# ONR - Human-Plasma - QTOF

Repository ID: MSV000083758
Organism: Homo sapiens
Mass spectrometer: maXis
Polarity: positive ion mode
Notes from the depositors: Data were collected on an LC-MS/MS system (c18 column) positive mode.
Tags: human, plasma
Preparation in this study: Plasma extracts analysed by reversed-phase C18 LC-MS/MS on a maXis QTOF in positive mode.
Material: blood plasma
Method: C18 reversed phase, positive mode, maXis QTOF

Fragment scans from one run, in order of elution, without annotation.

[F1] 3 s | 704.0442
MZ=602.0241 | I=15 / MZ=644.0123 | I=100 / MZ=645.0070 | I=11

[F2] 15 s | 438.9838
MZ=80.9478 | I=5 / MZ=82.9452 | I=4 / MZ=135.0015 | I=5 / MZ=164.9296 | I=5 / MZ=191.0396 | I=4 / MZ=199.9900 | I=6
MZ=255.0330 | I=7 / MZ=381.0216 | I=20 / MZ=403.0076 | I=100 / MZ=404.0088 | I=13

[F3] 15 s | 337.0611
MZ=132.0030 | I=43 / MZ=146.0184 | I=37 / MZ=175.0447 | I=22 / MZ=178.0083 | I=29 / MZ=203.0761 | I=34 / MZ=204.0238 | I=65
MZ=233.0496 | I=19 / MZ=261.0459 | I=16 / MZ=279.0559 | I=73 / MZ=337.0615 | I=100

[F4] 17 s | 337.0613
MZ=132.0022 | I=49 / MZ=146.0187 | I=32 / MZ=175.0445 | I=24 / MZ=178.0088 | I=23 / MZ=203.0758 | I=36 / MZ=204.0233 | I=63
MZ=217.0553 | I=11 / MZ=233.0503 | I=20 / MZ=279.0560 | I=67 / MZ=337.0609 | I=100

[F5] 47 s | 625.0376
MZ=477.9894 | I=4 / MZ=540.0062 | I=11 / MZ=622.0291 | I=100 / MZ=623.0322 | I=18

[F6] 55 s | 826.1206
MZ=188.0703 | I=38 / MZ=205.0963 | I=13 / MZ=622.0280 | I=100 / MZ=623.0336 | I=13

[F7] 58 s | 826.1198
MZ=188.0702 | I=33 / MZ=189.0736 | I=6 / MZ=205.0968 | I=14 / MZ=622.0288 | I=100 / MZ=623.0336 | I=16

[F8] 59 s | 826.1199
MZ=188.0699 | I=39 / MZ=205.0970 | I=15 / MZ=622.0289 | I=100 / MZ=623.0331 | I=16

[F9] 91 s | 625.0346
MZ=477.9890 | I=4 / MZ=540.0057 | I=11 / MZ=622.0285 | I=100 / MZ=623.0314 | I=18

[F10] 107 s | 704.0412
MZ=582.0123 | I=5 / MZ=602.0203 | I=14 / MZ=644.0084 | I=100 / MZ=645.0085 | I=13 / MZ=685.9771 | I=6

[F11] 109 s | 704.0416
MZ=602.0255 | I=14 / MZ=644.0126 | I=100 / MZ=645.0182 | I=19 / MZ=685.9600 | I=5

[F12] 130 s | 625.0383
MZ=477.9898 | I=5 / MZ=540.0067 | I=11 / MZ=622.0288 | I=100 / MZ=623.0317 | I=18

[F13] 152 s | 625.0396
MZ=540.0063 | I=11 / MZ=622.0287 | I=100 / MZ=623.0317 | I=18

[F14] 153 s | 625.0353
MZ=477.9899 | I=5 / MZ=540.0061 | I=11 / MZ=622.0286 | I=100 / MZ=623.0324 | I=18

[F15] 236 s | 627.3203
MZ=542.0046 | I=10 / MZ=569.3153 | I=4 / MZ=623.0300 | I=5 / MZ=624.0339 | I=92 / MZ=625.0379 | I=26 / MZ=627.3220 | I=100

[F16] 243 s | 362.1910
MZ=105.0707 | I=25 / MZ=135.1128 | I=29 / MZ=362.1921 | I=100

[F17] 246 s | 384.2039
MZ=89.0585 | I=9 / MZ=133.0875 | I=7 / MZ=135.0065 | I=6 / MZ=189.0398 | I=6 / MZ=205.1316 | I=10 / MZ=381.7011 | I=7
MZ=384.2025 | I=100

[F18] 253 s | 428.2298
MZ=89.0598 | I=4 / MZ=123.0803 | I=3 / MZ=133.0860 | I=6 / MZ=233.0737 | I=6 / MZ=251.0812 | I=5 / MZ=277.0962 | I=6
MZ=425.2201 | I=10 / MZ=425.7327 | I=4 / MZ=428.2314 | I=100

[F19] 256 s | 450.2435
MZ=80.9469 | I=2 / MZ=133.0857 | I=2 / MZ=233.0718 | I=2 / MZ=240.1124 | I=2 / MZ=273.1050 | I=2 / MZ=304.1883 | I=2
MZ=425.2183 | I=2 / MZ=447.2398 | I=8 / MZ=447.7358 | I=3 / MZ=450.2429 | I=100

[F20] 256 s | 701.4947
MZ=644.0111 | I=14 / MZ=645.0095 | I=2 / MZ=701.4943 | I=100

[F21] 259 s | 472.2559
MZ=133.0867 | I=5 / MZ=140.0664 | I=2 / MZ=177.1069 | I=3 / MZ=221.1347 | I=2 / MZ=277.0977 | I=2 / MZ=290.2143 | I=3
MZ=447.2335 | I=2 / MZ=469.2476 | I=10 / MZ=469.7506 | I=5 / MZ=472.2566 | I=100

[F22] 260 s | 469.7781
MZ=89.0597 | I=91 / MZ=177.1133 | I=100 / MZ=233.0669 | I=91 / MZ=331.0527 | I=76 / MZ=467.2844 | I=77 / MZ=468.2746 | I=77

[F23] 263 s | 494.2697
MZ=89.0598 | I=4 / MZ=133.0836 | I=2 / MZ=271.1050 | I=2 / MZ=332.2248 | I=7 / MZ=350.2363 | I=2 / MZ=491.1569 | I=6
MZ=491.2571 | I=3 / MZ=491.7631 | I=6 / MZ=492.2935 | I=7 / MZ=494.2687 | I=100

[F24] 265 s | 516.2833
MZ=133.0842 | I=2 / MZ=144.0774 | I=3 / MZ=177.1083 | I=2 / MZ=188.1010 | I=2 / MZ=513.2329 | I=2 / MZ=513.2662 | I=3
MZ=513.7720 | I=4 / MZ=514.2814 | I=3 / MZ=516.2829 | I=100

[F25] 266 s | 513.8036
MZ=133.0865 | I=23 / MZ=188.0980 | I=23 / MZ=346.2382 | I=32 / MZ=347.2441 | I=24 / MZ=510.3107 | I=31 / MZ=511.3104 | I=100
MZ=512.2881 | I=24

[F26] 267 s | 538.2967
MZ=89.0609 | I=1 / MZ=90.9758 | I=1 / MZ=133.0869 | I=1 / MZ=142.9390 | I=1 / MZ=166.0902 | I=1 / MZ=177.1119 | I=1
MZ=535.2822 | I=3 / MZ=535.7877 | I=3 / MZ=536.2953 | I=2 / MZ=538.2964 | I=100

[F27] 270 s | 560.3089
MZ=89.0589 | I=2 / MZ=199.0200 | I=3 / MZ=303.1307 | I=2 / MZ=387.2136 | I=4 / MZ=557.3026 | I=3 / MZ=557.8008 | I=3
MZ=560.3087 | I=100

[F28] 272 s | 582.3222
MZ=89.0597 | I=1 / MZ=133.0852 | I=4 / MZ=144.0754 | I=2 / MZ=177.1152 | I=1 / MZ=210.1126 | I=1 / MZ=221.1349 | I=1
MZ=579.3085 | I=3 / MZ=579.8118 | I=3 / MZ=580.2742 | I=2 / MZ=582.3226 | I=100

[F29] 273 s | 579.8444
MZ=89.0578 | I=62 / MZ=103.0365 | I=66 / MZ=133.0866 | I=100 / MZ=346.2354 | I=57 / MZ=522.2663 | I=64 / MZ=538.2914 | I=61

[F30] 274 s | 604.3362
MZ=133.0872 | I=2 / MZ=144.0743 | I=3 / MZ=166.0882 | I=2 / MZ=177.1091 | I=2 / MZ=299.1392 | I=1 / MZ=601.3229 | I=3
MZ=601.8295 | I=2 / MZ=602.3267 | I=1 / MZ=604.3353 | I=100

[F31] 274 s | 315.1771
MZ=84.9590 | I=4 / MZ=118.0648 | I=5 / MZ=227.1160 | I=9 / MZ=255.1116 | I=10 / MZ=263.1127 | I=5 / MZ=269.1280 | I=4
MZ=315.1791 | I=100

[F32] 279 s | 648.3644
MZ=144.5786 | I=6 / MZ=646.2837 | I=5 / MZ=648.3574 | I=100

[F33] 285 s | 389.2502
MZ=157.0680 | I=5 / MZ=387.2363 | I=17 / MZ=389.2505 | I=100

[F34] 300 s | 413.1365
MZ=142.9383 | I=100 / MZ=144.9345 | I=10 / MZ=145.1010 | I=8 / MZ=147.1146 | I=10 / MZ=185.1319 | I=9 / MZ=197.1327 | I=7
MZ=213.1646 | I=11 / MZ=214.1667 | I=9 / MZ=253.1946 | I=12 / MZ=313.2002 | I=9

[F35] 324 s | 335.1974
MZ=79.0538 | I=4 / MZ=105.0697 | I=100 / MZ=106.0723 | I=12 / MZ=231.1346 | I=7 / MZ=243.1352 | I=10 / MZ=335.1968 | I=32

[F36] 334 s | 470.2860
MZ=134.0574 | I=4 / MZ=304.1911 | I=9 / MZ=470.2900 | I=100

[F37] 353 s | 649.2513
MZ=299.1393 | I=100 / MZ=300.1440 | I=17 / MZ=301.1174 | I=5 / MZ=301.1452 | I=5 / MZ=326.1257 | I=15 / MZ=327.1352 | I=7
MZ=428.1569 | I=10 / MZ=429.1641 | I=5 / MZ=430.1642 | I=4

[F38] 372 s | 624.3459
MZ=255.2106 | I=8 / MZ=477.9899 | I=5 / MZ=540.0065 | I=13 / MZ=622.0290 | I=100

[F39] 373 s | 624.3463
MZ=477.9894 | I=5 / MZ=540.0061 | I=13 / MZ=558.0181 | I=4 / MZ=622.0289 | I=100

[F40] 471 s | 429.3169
MZ=311.2937 | I=11 / MZ=315.1899 | I=4 / MZ=317.2044 | I=3 / MZ=343.2248 | I=3 / MZ=355.2253 | I=3 / MZ=427.2148 | I=3
MZ=429.3192 | I=100

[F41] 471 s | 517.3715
MZ=343.2225 | I=29 / MZ=368.3484 | I=5 / MZ=373.2266 | I=6 / MZ=475.1476 | I=6 / MZ=517.3716 | I=100

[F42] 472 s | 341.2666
MZ=95.0859 | I=5 / MZ=339.2182 | I=6 / MZ=341.2638 | I=100

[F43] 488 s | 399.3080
MZ=283.2592 | I=5 / MZ=311.2955 | I=16 / MZ=312.2963 | I=7 / MZ=343.2180 | I=8 / MZ=399.3080 | I=100

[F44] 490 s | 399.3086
MZ=311.2955 | I=15 / MZ=343.2208 | I=18 / MZ=344.2270 | I=5 / MZ=399.3087 | I=100

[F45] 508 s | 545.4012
MZ=511.3423 | I=3 / MZ=545.4022 | I=100

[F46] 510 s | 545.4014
MZ=138.9071 | I=5 / MZ=343.2206 | I=4 / MZ=543.4007 | I=5 / MZ=545.4023 | I=100

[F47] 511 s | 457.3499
MZ=195.0993 | I=2 / MZ=343.2200 | I=18 / MZ=345.2387 | I=5 / MZ=457.3499 | I=100

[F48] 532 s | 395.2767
MZ=132.9945 | I=14 / MZ=157.0150 | I=15 / MZ=158.9934 | I=23 / MZ=167.0363 | I=13 / MZ=173.0094 | I=16 / MZ=174.9886 | I=27
MZ=176.9836 | I=14 / MZ=189.0037 | I=20 / MZ=199.0020 | I=13 / MZ=395.2771 | I=100

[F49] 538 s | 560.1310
MZ=137.0565 | I=3 / MZ=209.1126 | I=3 / MZ=227.0361 | I=3 / MZ=301.2145 | I=4 / MZ=358.0659 | I=3 / MZ=560.1318 | I=100

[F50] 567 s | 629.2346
MZ=331.1029 | I=100 / MZ=332.1055 | I=17 / MZ=343.1034 | I=36 / MZ=344.1054 | I=11 / MZ=629.2380 | I=5

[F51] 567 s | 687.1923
MZ=331.1007 | I=48 / MZ=343.1033 | I=37 / MZ=353.0866 | I=30 / MZ=354.0847 | I=12 / MZ=365.0874 | I=17 / MZ=591.1450 | I=11
MZ=643.1971 | I=16 / MZ=651.2180 | I=100 / MZ=652.2187 | I=43 / MZ=653.2272 | I=11

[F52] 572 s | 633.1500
MZ=223.0628 | I=4 / MZ=283.0492 | I=3 / MZ=287.0077 | I=4 / MZ=301.0581 | I=3 / MZ=343.0176 | I=3 / MZ=355.0702 | I=5
MZ=356.0669 | I=3 / MZ=357.0695 | I=12 / MZ=358.0716 | I=4 / MZ=633.1494 | I=100

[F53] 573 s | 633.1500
MZ=223.0625 | I=4 / MZ=225.0432 | I=4 / MZ=225.0617 | I=4 / MZ=285.0100 | I=5 / MZ=299.0609 | I=3 / MZ=332.1060 | I=4
MZ=355.0684 | I=7 / MZ=356.0721 | I=6 / MZ=357.0666 | I=12 / MZ=633.1497 | I=100

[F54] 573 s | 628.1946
MZ=223.0632 | I=41 / MZ=266.9994 | I=23 / MZ=281.0498 | I=18 / MZ=285.0103 | I=30 / MZ=299.0619 | I=44 / MZ=331.1036 | I=47
MZ=355.0688 | I=100 / MZ=356.0710 | I=35 / MZ=357.0671 | I=18 / MZ=371.0996 | I=17

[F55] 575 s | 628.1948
MZ=223.0636 | I=61 / MZ=225.0418 | I=30 / MZ=266.9978 | I=23 / MZ=281.0499 | I=24 / MZ=285.0107 | I=38 / MZ=299.0633 | I=36
MZ=331.1019 | I=47 / MZ=355.0711 | I=100 / MZ=356.0684 | I=26 / MZ=371.0980 | I=22

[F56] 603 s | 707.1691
MZ=223.0636 | I=3 / MZ=281.0534 | I=2 / MZ=299.0616 | I=4 / MZ=300.0613 | I=3 / MZ=301.0622 | I=3 / MZ=355.0720 | I=5
MZ=356.0712 | I=5 / MZ=357.0690 | I=10 / MZ=359.0255 | I=2 / MZ=707.1682 | I=100

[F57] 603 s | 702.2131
MZ=223.0634 | I=49 / MZ=285.0112 | I=31 / MZ=299.0613 | I=35 / MZ=341.0163 | I=26 / MZ=355.0695 | I=100 / MZ=356.0717 | I=36
MZ=357.0686 | I=22 / MZ=359.0294 | I=35 / MZ=371.1008 | I=25 / MZ=429.0894 | I=25

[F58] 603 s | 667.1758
MZ=167.0543 | I=24 / MZ=225.0420 | I=41 / MZ=239.0952 | I=24 / MZ=311.2961 | I=33 / MZ=341.0162 | I=69 / MZ=342.0193 | I=24
MZ=355.0689 | I=39 / MZ=359.0262 | I=100 / MZ=360.0309 | I=39 / MZ=429.0871 | I=30

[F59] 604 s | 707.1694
MZ=223.0644 | I=5 / MZ=299.0636 | I=3 / MZ=301.0605 | I=3 / MZ=343.0125 | I=3 / MZ=355.0676 | I=4 / MZ=356.0726 | I=5
MZ=357.0666 | I=11 / MZ=359.0271 | I=5 / MZ=361.0260 | I=5 / MZ=707.1676 | I=100

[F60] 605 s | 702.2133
MZ=223.0642 | I=32 / MZ=281.0511 | I=21 / MZ=285.0078 | I=21 / MZ=299.0623 | I=42 / MZ=355.0691 | I=100 / MZ=356.0690 | I=32
MZ=357.0696 | I=18 / MZ=359.0268 | I=27 / MZ=371.1023 | I=18 / MZ=429.0896 | I=27
